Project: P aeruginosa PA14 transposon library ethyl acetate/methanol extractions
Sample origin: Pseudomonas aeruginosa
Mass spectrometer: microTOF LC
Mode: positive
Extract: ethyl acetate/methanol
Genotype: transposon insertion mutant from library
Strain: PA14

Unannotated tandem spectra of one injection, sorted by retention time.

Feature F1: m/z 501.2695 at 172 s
m/e & Intensity \\
70.068 & 12 \\
136.077 & 24 \\
155.083 & 45 \\
183.149 & 36 \\
204.135 & 13 \\
211.149 & 9 \\
213.088 & 20 \\
214.094 & 15 \\
217.137 & 24 \\
230.114 & 100 \\
231.120 & 15 \\
233.128 & 18 \\
240.173 & 17 \\
245.129 & 9 \\
252.138 & 22 \\
261.121 & 28 \\
301.192 & 15 \\
302.151 & 12 \\
337.226 & 35 \\
338.224 & 10 \\
365.220 & 21 \\
390.179 & 9 \\

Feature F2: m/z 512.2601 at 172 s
m/e & Intensity \\
119.052 & 14 \\
120.084 & 16 \\
136.078 & 49 \\
137.080 & 10 \\
217.132 & 100 \\
218.133 & 9 \\
233.128 & 29 \\
240.175 & 10 \\
250.074 & 9 \\
267.140 & 10 \\
277.169 & 12 \\
350.186 & 11 \\
359.201 & 14 \\
431.256 & 11 \\
439.700 & 10 \\
458.229 & 13 \\
466.700 & 11 \\
470.274 & 16 \\
487.274 & 10 \\
501.276 & 15 \\
502.262 & 23 \\
506.266 & 10 \\

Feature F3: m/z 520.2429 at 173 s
m/e & Intensity \\
136.075 & 12 \\
216.095 & 11 \\
265.141 & 9 \\
310.154 & 15 \\
318.142 & 11 \\
338.161 & 10 \\
350.663 & 15 \\
358.658 & 18 \\
359.660 & 9 \\
391.682 & 32 \\
392.685 & 10 \\
394.194 & 67 \\
394.696 & 18 \\
422.203 & 23 \\
430.185 & 11 \\
438.712 & 15 \\
454.213 & 10 \\
463.219 & 19 \\
475.732 & 100 \\
476.220 & 30 \\
476.752 & 12 \\
511.720 & 23 \\

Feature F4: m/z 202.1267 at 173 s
m/e & Intensity \\
130.071 & 11 \\
131.069 & 9 \\
146.069 & 9 \\
158.064 & 17 \\
159.071 & 89 \\
160.076 & 19 \\
172.075 & 13 \\
173.091 & 7 \\
175.061 & 15 \\
184.087 & 7 \\
186.090 & 5 \\
187.056 & 5 \\
200.111 & 12 \\
202.125 & 100 \\

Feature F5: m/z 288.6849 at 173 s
m/e & Intensity \\
70.069 & 9 \\
82.066 & 9 \\
95.054 & 8 \\
110.073 & 100 \\
116.071 & 12 \\
122.078 & 7 \\
138.070 & 6 \\
142.129 & 6 \\
151.041 & 7 \\
156.001 & 8 \\
158.061 & 7 \\
175.084 & 9 \\
178.139 & 31 \\
179.145 & 7 \\
187.204 & 7 \\
205.153 & 6 \\
223.159 & 31 \\
229.171 & 8 \\
251.153 & 9 \\
252.154 & 10 \\
264.913 & 9 \\
270.189 & 7 \\

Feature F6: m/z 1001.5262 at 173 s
m/e & Intensity \\
120.082 & 14 \\
136.078 & 12 \\
155.081 & 34 \\
183.151 & 17 \\
211.148 & 12 \\
230.113 & 58 \\
233.128 & 12 \\
245.127 & 20 \\
252.141 & 22 \\
261.129 & 22 \\
262.130 & 13 \\
302.150 & 15 \\
337.223 & 100 \\
338.221 & 19 \\
365.218 & 88 \\
390.184 & 14 \\
480.292 & 12 \\
594.328 & 76 \\
595.333 & 19 \\
741.401 & 12 \\
772.394 & 20 \\
1001.516 & 33 \\

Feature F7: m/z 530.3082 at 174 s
m/e & Intensity \\
70.069 & 4 \\
120.083 & 4 \\
127.089 & 24 \\
155.083 & 34 \\
217.135 & 4 \\
229.157 & 100 \\
230.159 & 14 \\
274.158 & 4 \\
284.140 & 10 \\
302.149 & 5 \\

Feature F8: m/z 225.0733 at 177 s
m/e & Intensity \\
120.954 & 4 \\
152.051 & 4 \\
153.048 & 5 \\
161.024 & 6 \\
170.052 & 4 \\
179.061 & 100 \\
180.065 & 7 \\
182.085 & 5 \\
188.068 & 5 \\
197.072 & 4 \\
207.061 & 27 \\
208.066 & 6 \\

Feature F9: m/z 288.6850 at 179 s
m/e & Intensity \\
70.069 & 11 \\
81.053 & 9 \\
93.043 & 8 \\
95.060 & 16 \\
98.099 & 10 \\
110.073 & 100 \\
112.074 & 7 \\
116.076 & 8 \\
134.100 & 10 \\
138.063 & 9 \\
178.136 & 60 \\
179.130 & 9 \\
181.106 & 8 \\
198.094 & 8 \\
200.099 & 10 \\
205.144 & 8 \\
216.095 & 12 \\
223.157 & 57 \\
224.152 & 14 \\
230.930 & 13 \\
251.154 & 26 \\
272.214 & 11 \\

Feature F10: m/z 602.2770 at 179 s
m/e & Intensity \\
70.069 & 17 \\
116.069 & 26 \\
164.079 & 8 \\
167.085 & 17 \\
168.089 & 7 \\
175.110 & 7 \\
190.102 & 8 \\
204.068 & 9 \\
217.135 & 100 \\
229.134 & 15 \\
230.135 & 8 \\
245.134 & 42 \\
246.122 & 8 \\
257.109 & 12 \\
263.134 & 11 \\
340.134 & 28 \\
354.145 & 8 \\
360.198 & 19 \\
426.133 & 8 \\
433.666 & 10 \\
441.185 & 8 \\
553.816 & 8 \\

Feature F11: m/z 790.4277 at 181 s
m/e & Intensity \\
70.069 & 4 \\
155.084 & 6 \\
217.140 & 5 \\
229.155 & 70 \\
233.128 & 13 \\
234.134 & 6 \\
240.170 & 4 \\
245.130 & 5 \\
261.126 & 24 \\
262.127 & 6 \\
268.170 & 4 \\
269.164 & 3 \\
286.176 & 18 \\
337.228 & 6 \\
383.229 & 100 \\
384.232 & 23 \\
385.224 & 4 \\
399.203 & 4 \\
408.190 & 8 \\
530.295 & 10 \\
562.274 & 4 \\
627.356 & 4 \\

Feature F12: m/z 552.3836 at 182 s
m/e & Intensity \\
70.063 & 5 \\
86.098 & 13 \\
98.061 & 5 \\
120.086 & 4 \\
155.081 & 6 \\
183.152 & 21 \\
211.145 & 41 \\
212.145 & 7 \\
213.098 & 6 \\
213.163 & 7 \\
229.156 & 100 \\
230.159 & 5 \\
244.142 & 5 \\
245.099 & 4 \\
306.203 & 6 \\
329.079 & 4 \\
329.160 & 4 \\
342.231 & 8 \\
354.168 & 5 \\
370.241 & 5 \\
410.722 & 6 \\
421.265 & 7 \\
